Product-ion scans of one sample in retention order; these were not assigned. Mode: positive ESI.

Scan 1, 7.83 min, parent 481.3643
481.3658 100
479.3357 7
149.1331 5
421.2289 4
349.2202 3
125.0952 2
440.3738 2
361.1922 2
415.2095 2
449.2470 2

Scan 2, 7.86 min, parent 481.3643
481.3689 100
479.3507 14
327.2301 11
349.2129 9
386.1963 5
243.1511 4
189.1639 4
328.1915 4
121.1143 4
136.9214 4

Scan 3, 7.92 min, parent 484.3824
484.3876 100
123.1175 30
482.3618 25
104.1046 25
329.0929 25
220.9294 22
350.7574 21
465.3479 21
331.2482 20
282.9035 20

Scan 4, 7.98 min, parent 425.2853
425.2881 100
189.0142 18
301.1424 17
243.2194 13
143.0811 12
189.1256 10
220.9416 10
142.0830 10
357.2434 10
109.0975 9

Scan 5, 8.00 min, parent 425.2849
425.2849 100
302.0943 17
161.1000 17
197.1315 17
357.2914 16
229.9560 15
124.8992 15
177.1604 15
187.1499 15
337.2039 15

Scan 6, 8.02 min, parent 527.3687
527.3661 100
150.9951 8
464.3578 8
266.9526 7
326.2062 7
319.2169 7
135.0039 6
504.2220 6
391.0003 6
461.3521 6

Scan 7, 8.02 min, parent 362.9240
158.9636 100
307.2234 67
226.9534 65
249.0663 39
320.3130 37
339.1685 33
267.2128 32
360.3592 30
345.2837 29
148.9551 28

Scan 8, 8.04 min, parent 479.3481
327.2286 100
479.3512 96
328.2326 23
461.3373 8
329.2388 7
173.0914 4
230.1612 4
395.2945 3
187.1104 3
108.0665 3

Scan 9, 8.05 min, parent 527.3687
527.3705 100
361.2408 12
129.9831 10
389.2597 10
315.2333 10
416.8284 10
459.2693 9
464.2987 9
177.1259 9
394.2229 8

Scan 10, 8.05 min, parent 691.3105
691.3106 100
158.9575 13
623.2517 7
200.9587 6
235.1365 6
294.9489 6
248.9694 5
418.8951 5
447.3374 5
477.1877 5

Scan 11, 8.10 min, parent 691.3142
691.3118 100
621.4336 34
226.9482 30
158.9597 29
625.0854 29
275.1867 27
323.1494 27
400.3231 27
494.8590 27
336.9329 26

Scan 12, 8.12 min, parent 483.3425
483.3436 100
480.3411 20
189.1641 16
481.3777 15
364.1750 15
349.2290 15
457.0506 14
139.1142 13
262.9367 13
133.1057 12

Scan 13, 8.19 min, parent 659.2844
659.2880 100
297.0549 16
453.1357 15
352.2907 14
322.2294 14
333.1995 14
509.0747 14
117.0853 13
266.9858 13
357.2501 13

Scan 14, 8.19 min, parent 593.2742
593.2806 100
200.9564 12
591.4173 11
226.9570 7
591.2609 7
355.3680 7
133.0849 7
236.9283 6
473.2009 6
392.8689 6

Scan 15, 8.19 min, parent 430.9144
158.9634 100
226.9502 87
364.2328 36
429.2562 31
90.9767 26
363.2262 24
255.2515 16
178.1260 16
428.3397 16
349.1116 15

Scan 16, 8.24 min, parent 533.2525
533.2563 100
515.2426 71
516.2464 27
262.9204 16
275.1248 16
531.3901 16
194.9350 14
226.9524 14
193.0815 14
531.2514 14

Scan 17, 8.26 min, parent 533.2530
515.2463 100
533.2601 81
516.2464 37
235.1011 15
519.2459 14
301.2144 13
209.0719 13
192.9247 12
158.9633 12
363.2237 12

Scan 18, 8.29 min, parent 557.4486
301.2122 100
302.2164 17
158.9657 17
347.2561 13
220.9330 12
288.9216 11
207.1396 10
216.9429 10
250.1873 10
393.3044 10

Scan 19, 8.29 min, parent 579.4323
301.2129 100
527.1601 17
508.2419 14
306.2538 13
451.2542 13
220.9330 13
195.9855 13
288.9265 13
302.2123 12
428.2314 12

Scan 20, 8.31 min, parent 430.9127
226.9510 100
158.9611 26
301.2078 22
375.3176 18
208.1795 15
152.9481 13
428.7935 13
314.2092 12
363.2328 12
294.9418 11

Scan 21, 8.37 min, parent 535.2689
535.2686 100
328.2344 11
473.3661 10
263.9188 9
194.9389 8
351.2274 8
262.9277 8
327.2174 8
435.2655 8
401.3246 7

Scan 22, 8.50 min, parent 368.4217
368.4266 100
237.0879 20
321.0376 18
251.0750 15
153.0863 15
324.3196 14
325.1012 13
231.0894 13
332.1979 13

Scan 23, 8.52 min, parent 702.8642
226.9523 100
158.9607 32
699.4756 31
498.9124 24
203.0638 22
299.1555 21
277.1795 21
459.3481 20
430.9262 20
228.9591 19

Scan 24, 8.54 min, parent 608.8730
200.9521 100
225.1029 26
168.9334 20
201.9565 20
249.1559 20
268.9645 19
175.9422 18
226.9506 18
379.2860 18
197.9688 17

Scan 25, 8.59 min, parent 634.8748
226.9499 100
362.9288 23
407.2827 16
615.3978 16
233.0936 15
91.9799 14
294.9426 14
422.3326 14
158.9829 13
631.4227 13

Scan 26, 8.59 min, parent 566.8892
226.9499 100
158.9604 54
565.2691 16
499.3868 15
535.2822 15
263.1175 15
294.9382 15
481.2533 14
528.7501 13
176.9727 12

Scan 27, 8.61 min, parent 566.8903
226.9498 100
158.9615 37
90.9824 23
400.8256 16
210.1080 15
227.9534 13
190.9303 12
419.2903 11
505.2604 11
385.8785 10

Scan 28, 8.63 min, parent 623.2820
605.2767 100
623.2834 98
545.2560 51
606.2805 47
546.2625 35
591.2611 16
503.3068 15
158.9623 13
621.4046 12
564.2711 12

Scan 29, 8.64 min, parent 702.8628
226.9509 100
191.1415 51
362.9258 38
192.1455 33
163.1143 22
430.9245 22
227.9503 21
632.8575 18
336.9333 18
483.2803 17

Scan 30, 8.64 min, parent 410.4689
410.4695 100
109.1034 14
267.1157 13
281.0784 10
230.9166 9
401.0925 8
195.1136 8
242.2853 8
275.2598 8
204.0595 7

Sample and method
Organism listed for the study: Scleractinia
MS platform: maXis
Preparation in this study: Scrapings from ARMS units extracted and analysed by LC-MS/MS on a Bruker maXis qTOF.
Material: ARMS unit scrapings
Setting: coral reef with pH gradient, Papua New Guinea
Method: maXis qTOF LC-MS
Dataset: Papua New Guinea pH gradient ARMS
